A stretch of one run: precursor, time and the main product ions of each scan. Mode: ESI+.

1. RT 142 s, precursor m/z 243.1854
80.0571:144 81.0768:490 84.0520:197 84.0873:391 85.0352:999 86.1050:225 93.0780:97 95.0916:122 102.0972:928 110.0780:308 123.1195:221 129.1094:182 144.1053:172 202.1137:107

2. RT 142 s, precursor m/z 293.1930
81.0764:319 84.0523:351 84.0869:720 86.1044:720 102.0987:999 105.0541:144 110.0782:278 120.0860:390 128.1139:170 129.1084:223 136.0788:193 145.0507:237 184.0755:144 202.1112:533

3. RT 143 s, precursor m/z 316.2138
81.0769:519 83.0671:93 84.0884:803 86.1028:242 102.0978:999 104.0605:67 110.0767:152 115.0447:117 116.0772:72 120.0848:94 123.1218:175 128.1134:109 129.1064:122 316.2177:161

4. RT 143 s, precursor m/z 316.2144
79.0622:36 81.0768:630 84.0885:628 85.0924:52 86.1032:115 87.0510:106 95.0675:47 102.0977:999 103.1016:69 110.0773:154 115.0453:119 123.1225:183 128.1141:77 316.2141:225

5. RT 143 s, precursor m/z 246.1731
84.0662:42 84.0888:119 85.0355:999 86.0377:64 86.1049:132 93.0800:34 107.0744:32 113.9860:32 129.1075:116 159.0853:34 187.0995:34 188.1083:33 199.0336:44 246.1768:161

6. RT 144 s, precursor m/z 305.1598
84.0522:527 84.0879:924 85.0349:188 95.0682:633 108.0735:178 110.0778:445 120.0870:691 129.1076:359 179.0399:168 188.0592:144 223.1555:168 245.8919:164 263.9079:712 305.1577:999

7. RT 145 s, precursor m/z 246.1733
81.0509:46 84.0874:77 85.0353:999 86.0398:54 86.1054:142 94.0704:27 103.0583:42 110.0769:53 159.1209:29 176.0655:28 181.0514:30 182.0663:28 187.0986:54 246.1742:213

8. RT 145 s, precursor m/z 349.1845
84.0517:44 84.0896:156 86.1047:218 96.0837:42 107.0910:46 110.0771:136 112.0911:57 120.0875:137 129.1075:71 136.0657:62 167.0936:41 228.0614:45 285.0822:38 349.1844:999

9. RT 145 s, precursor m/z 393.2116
84.0519:64 84.0877:254 86.1038:178 91.0646:29 95.0659:24 103.0592:53 110.0772:180 120.0863:130 121.0471:24 129.1085:85 136.0782:44 186.1284:29 201.1257:45 393.2119:999

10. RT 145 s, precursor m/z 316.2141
79.0614:130 81.0774:447 84.0879:576 86.1035:84 87.0501:53 95.0938:78 102.0973:999 110.0772:86 115.0444:184 120.0856:74 123.1226:120 124.1243:57 128.1127:129 316.2147:330

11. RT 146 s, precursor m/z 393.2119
83.0682:67 84.0512:89 84.0882:244 86.1025:115 95.0680:72 103.0587:75 110.0767:111 120.0867:115 129.1076:26 138.0970:31 156.0985:30 205.0552:26 235.7982:32 393.2120:999

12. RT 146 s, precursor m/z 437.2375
84.0531:71 84.0875:184 86.1037:60 88.0450:21 91.0604:24 102.0588:23 110.0382:22 110.0756:48 120.0855:67 129.1075:70 131.0569:21 144.0843:21 186.0997:19 437.2368:999

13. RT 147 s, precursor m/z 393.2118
84.0509:55 84.0881:232 85.0440:55 86.1036:255 102.0603:63 103.0606:96 110.0762:169 120.0866:197 127.0920:71 129.1084:82 149.0283:57 201.1124:56 330.6801:57 393.2102:999

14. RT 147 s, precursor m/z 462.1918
76.0296:317 84.0521:739 84.0879:999 86.1041:395 91.0594:100 93.0776:131 110.0764:311 120.0873:216 123.0851:116 127.0926:103 129.1075:161 159.0960:95 179.0516:197 201.1280:130

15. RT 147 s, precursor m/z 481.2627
84.0516:82 84.0880:239 86.1035:299 110.0776:86 112.0938:34 113.0997:30 115.0907:29 120.0861:72 129.1075:126 155.0859:40 159.0969:41 187.1104:41 244.1661:33 481.2617:999

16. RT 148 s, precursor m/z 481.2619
84.0502:127 84.0873:251 85.0375:27 86.1039:162 91.0605:46 95.0571:26 102.0637:26 110.0782:105 120.0870:96 129.1067:154 130.0696:31 184.0775:34 201.1341:37 481.2627:999

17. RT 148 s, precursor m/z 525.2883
84.0505:217 84.0889:318 86.1036:370 88.0474:70 102.0599:47 103.0610:63 110.0774:153 120.0885:160 129.1076:176 132.0843:47 136.0816:90 187.1151:64 247.9358:47 525.2885:999

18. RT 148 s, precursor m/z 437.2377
83.0677:113 84.0522:200 84.0886:358 85.0906:124 86.1041:350 87.0628:73 102.0642:82 110.0758:204 120.0861:289 125.0796:69 129.1074:194 159.0932:75 262.0906:74 437.2379:999

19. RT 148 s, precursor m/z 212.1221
84.9667:507 91.0622:148 92.0553:350 94.0716:781 95.0576:215 105.0502:246 119.0641:999 120.0681:194 133.9844:215 175.0292:117 188.9810:141 189.0667:114 195.0954:181 212.1216:267

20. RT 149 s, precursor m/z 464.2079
76.0287:999 79.0625:254 83.0557:564 84.0518:561 84.0877:588 86.1036:512 116.0222:468 120.0897:236 129.1031:190 139.1166:566 142.0365:296 162.0248:214 196.1230:176 308.0926:435

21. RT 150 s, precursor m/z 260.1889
85.0346:999 86.0392:83 117.0691:85 124.9977:93 133.0077:69 137.0930:69 139.1185:105 156.0382:89 158.0640:81 187.0597:79 191.0411:81 253.9653:75 254.9453:95 260.1869:170

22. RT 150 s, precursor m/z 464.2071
76.0288:891 84.0514:831 84.0874:726 86.1033:770 91.0612:373 93.0759:461 110.0757:999 116.0219:510 120.0831:377 129.1102:397 139.1178:963 143.0839:341 162.0280:393 308.0916:417

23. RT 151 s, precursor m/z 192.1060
91.0615:141 106.0709:45 107.0786:222 108.0849:256 128.0557:28 134.0646:304 146.0628:64 149.0897:232 150.0970:237 151.0976:53 164.0784:24 174.0979:42 181.0773:52 192.1055:999

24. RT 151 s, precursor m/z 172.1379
79.0043:215 79.0621:183 84.9678:289 88.9593:191 91.0609:441 95.0914:176 97.0146:999 102.9740:238 106.9690:168 108.9921:219 120.0310:180 122.0227:258 148.0240:492 150.0201:398

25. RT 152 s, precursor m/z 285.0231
79.0598:30 80.0561:74 84.0532:21 92.0562:999 93.0572:105 108.0505:854 109.0545:40 110.0668:141 120.0633:45 130.0225:71 156.0166:244 285.0242:102

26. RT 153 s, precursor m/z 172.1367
79.0043:253 81.0021:77 84.9653:185 89.9502:91 97.0143:999 104.0045:91 106.9983:154 111.0270:77 125.0100:191 130.0134:100 133.9830:88 148.0242:125 149.9439:80 152.9659:102

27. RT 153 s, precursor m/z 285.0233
80.0569:147 92.0562:999 93.0581:47 108.0504:789 109.0534:27 110.0661:208 120.0608:40 130.0227:81 156.0166:333 285.0246:69

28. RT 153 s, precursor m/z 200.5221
74.9392:194 79.0614:156 84.0919:149 90.9557:309 121.1078:239 123.1217:270 125.0096:142 126.1074:173 134.0772:156 156.0104:170 176.9855:999 178.9917:139 183.0649:146 194.9935:194

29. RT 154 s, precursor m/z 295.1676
93.0517:509 95.0652:183 105.0488:142 119.0410:87 119.0969:85 121.0449:999 122.0530:99 131.0664:108 132.0751:101 136.0679:117 139.0554:798 140.0571:160 153.1978:87 295.1693:378

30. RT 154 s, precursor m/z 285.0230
80.0573:136 92.0563:999 93.0589:48 108.0504:794 109.0546:51 110.0661:190 120.0609:35 130.0221:101 156.0157:235 285.0229:39

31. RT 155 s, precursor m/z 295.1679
79.0613:388 91.0615:229 93.0537:457 95.0550:132 103.0670:119 116.9944:138 120.0867:188 121.0453:999 139.0557:999 159.0107:119 175.0082:113 185.9909:119 190.0708:116 295.1701:504

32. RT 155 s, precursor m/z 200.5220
74.9374:164 79.0052:235 85.0607:184 117.0480:123 125.9677:177 139.9697:177 155.9759:177 158.9737:164 164.0188:123 165.0146:133 172.9682:119 176.9814:999 187.0031:252 194.9945:184

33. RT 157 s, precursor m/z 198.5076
80.0569:196 80.0737:181 96.0115:166 118.9224:186 122.0948:220 138.9597:157 145.0184:152 163.9966:397 164.0242:181 172.9954:269 174.9834:999 176.9875:671 177.0157:304 194.9941:279

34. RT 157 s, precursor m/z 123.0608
78.0402:129 79.0639:103 80.0586:333 81.0605:97 81.0773:78 88.0305:107 94.0465:68 97.0212:74 99.9524:81 104.0330:65 106.0335:58 115.0181:123 123.0609:999

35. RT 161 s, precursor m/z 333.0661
81.0805:145 95.0658:168 105.0750:126 116.9869:133 117.0762:130 121.0434:720 126.0455:137 139.0526:179 148.9430:137 153.0064:210 194.9414:175 294.9127:145 331.1679:145 333.0653:999

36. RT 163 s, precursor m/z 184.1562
74.9389:112 82.0738:179 83.0588:99 84.9659:163 85.0710:494 101.1185:99 114.9630:112 116.9770:153 133.9819:102 137.9780:118 137.9958:102 156.1433:999 170.9660:153 174.9794:160

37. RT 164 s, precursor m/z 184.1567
81.0788:183 82.0825:107 84.9688:232 85.0723:672 95.0254:122 97.9732:162 101.9559:98 102.0959:122 115.0157:113 125.9672:101 140.1134:153 142.9912:217 156.1426:999 158.1453:98

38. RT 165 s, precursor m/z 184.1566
78.0184:158 84.0804:222 84.0927:163 84.9655:199 85.0718:687 97.9752:213 102.9583:185 103.9584:185 105.0758:208 118.9699:258 125.9663:190 156.1442:999 157.1463:285 174.9840:226

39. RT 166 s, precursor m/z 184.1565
85.0714:999 92.0625:186 97.0009:215 97.9696:202 115.8743:144 116.9785:285 124.9788:227 126.9721:173 138.9631:144 142.9910:264 156.1416:355 158.0150:140 158.9944:169 184.1597:367

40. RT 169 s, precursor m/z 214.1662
78.0103:112 79.0284:999 79.0635:138 80.0333:168 84.9666:461 97.0397:233 97.0682:125 102.9757:211 137.1015:224 162.0171:129 171.0236:146 173.1378:116 195.9654:146 200.9480:112

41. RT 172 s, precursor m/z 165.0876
77.0073:77 81.0073:73 84.9673:999 86.0110:137 93.0341:64 94.0082:145 94.0710:60 95.0135:133 95.0573:79 102.9778:171 103.0149:212 110.0652:68 116.0518:62 120.0877:101

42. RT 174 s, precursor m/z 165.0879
79.0635:78 80.0656:81 84.9676:999 91.0592:92 95.0150:355 97.0177:92 98.1018:98 102.0220:122 114.9888:89 120.0883:197 121.0751:116 123.0008:81 124.0929:140 142.9906:89

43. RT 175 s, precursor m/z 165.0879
84.9673:999 86.0128:490 93.0633:92 94.9985:105 95.0175:204 102.9781:250 103.0603:148 105.0480:117 107.0681:92 120.9857:133 138.0471:96 142.0735:200 142.9910:157 159.0206:204

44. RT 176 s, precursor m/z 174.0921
74.9411:189 77.0067:236 79.0034:145 79.0274:225 86.0113:185 88.0184:142 95.0159:999 107.0007:109 110.0478:138 125.0702:142 128.9269:113 133.9343:160 134.9866:312 157.0215:113

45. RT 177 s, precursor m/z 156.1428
74.9457:165 79.0297:141 85.9508:133 86.0121:400 95.0152:999 96.0179:149 107.0451:125 115.9703:133 116.0375:121 117.9878:121 120.9860:133 134.9989:141 142.9907:219 150.9771:192

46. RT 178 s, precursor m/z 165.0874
77.0071:90 81.0107:64 84.9665:999 85.9711:66 86.0083:159 93.0184:88 95.0020:156 95.0159:234 102.9762:247 118.9921:64 120.0590:79 120.9895:223 124.0940:99 142.0714:71

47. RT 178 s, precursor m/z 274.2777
84.9679:93 88.0826:150 106.0946:124 128.9948:74 131.0101:64 149.0167:65 173.0110:74 184.9021:69 203.9461:76 212.2453:84 216.9387:69 234.9518:244 256.2725:117 274.2761:999

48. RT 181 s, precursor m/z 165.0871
81.0767:141 84.9679:999 86.0102:141 89.0027:81 95.0166:562 102.9778:124 103.0185:107 104.0120:77 120.9864:81 126.0542:104 133.0648:68 142.0754:128 147.0027:111 152.9905:70

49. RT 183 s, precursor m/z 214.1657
77.0129:232 79.0281:999 84.9658:661 89.0517:69 95.0228:302 97.0378:96 99.0686:93 117.0788:113 131.0925:108 137.0407:74 140.9220:72 149.9412:151 192.1511:72 199.0712:74

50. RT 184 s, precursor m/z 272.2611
80.0571:146 82.0728:128 83.0918:135 86.0682:120 91.0628:120 95.0918:158 129.0826:124 143.0899:143 153.0259:143 186.0555:139 195.1362:120 225.2483:165 236.2411:353 254.2489:999

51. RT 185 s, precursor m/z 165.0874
79.0273:69 80.0464:67 84.9665:999 86.0094:127 87.0496:74 94.0249:105 95.0151:636 102.9766:256 104.0203:138 117.0658:80 133.0657:78 134.9845:170 142.0755:71 142.9907:69

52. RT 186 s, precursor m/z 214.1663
77.0134:213 79.0279:999 84.9681:292 93.0429:166 95.0225:61 99.0698:93 102.9767:135 113.0308:120 131.0965:52 148.0661:56 161.1034:62 166.0816:55 191.1457:65 203.9462:56

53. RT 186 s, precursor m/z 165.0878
79.0305:237 81.0740:100 84.9673:999 86.0114:180 95.0163:368 102.9768:464 105.0498:110 116.9718:114 120.9852:104 124.0906:127 134.0676:110 142.9882:147 151.0776:117 155.0771:104

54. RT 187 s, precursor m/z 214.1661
77.0119:88 78.9918:56 79.0285:999 80.0313:83 84.9672:258 93.0444:132 95.0230:182 97.0385:64 99.0700:121 102.9789:96 117.0780:249 135.0862:80 167.0361:55 170.0532:68

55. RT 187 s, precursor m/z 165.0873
77.0058:99 78.0033:91 83.0684:86 84.9663:999 86.0124:89 95.0164:357 100.0299:113 102.9763:145 104.0219:89 118.9912:118 119.9566:91 145.1060:105 162.0122:142 162.9802:132

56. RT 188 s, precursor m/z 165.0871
77.0043:98 79.0305:108 84.9686:999 86.0111:234 95.0147:799 102.9755:163 103.0094:98 120.0858:213 120.9861:190 121.0550:135 123.0528:119 124.9874:115 132.9640:112 133.9872:200

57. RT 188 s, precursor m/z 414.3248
81.0768:177 84.9645:89 85.0347:999 85.0736:97 95.0917:84 144.1051:112 218.0822:99 238.8696:86 284.8643:80 320.8985:108 368.8807:129 386.8974:84 388.8991:84 414.3235:263

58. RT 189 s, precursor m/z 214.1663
75.0323:164 79.0280:999 84.9676:720 91.0628:186 93.0445:230 97.0400:242 117.9995:121 143.0951:112 168.9916:118 172.8761:136 173.1417:130 191.1509:236 194.1271:161 214.1677:202

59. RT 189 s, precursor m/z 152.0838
84.0249:150 96.0882:118 99.0374:105 101.0373:169 103.0326:207 108.0476:118 110.0440:111 114.0450:999 116.0393:95 116.9797:111 118.0460:150 123.0228:169 123.0506:458 137.0055:95

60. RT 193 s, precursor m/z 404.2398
81.0755:275 219.1138:197 265.0946:202 275.1767:197 292.2047:220 293.1997:358 302.1918:738 350.1037:215 365.1317:215 372.0722:220 376.2605:999 377.2614:206 380.1191:220 404.2368:458

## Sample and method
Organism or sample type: Mus musculus
Acquired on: impact
Material: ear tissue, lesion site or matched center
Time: 8 weeks post-infection
Treatment: uninfected control
Extract: aqueous (50% methanol)
Dataset: Leishmania major ear infection Apr 2017
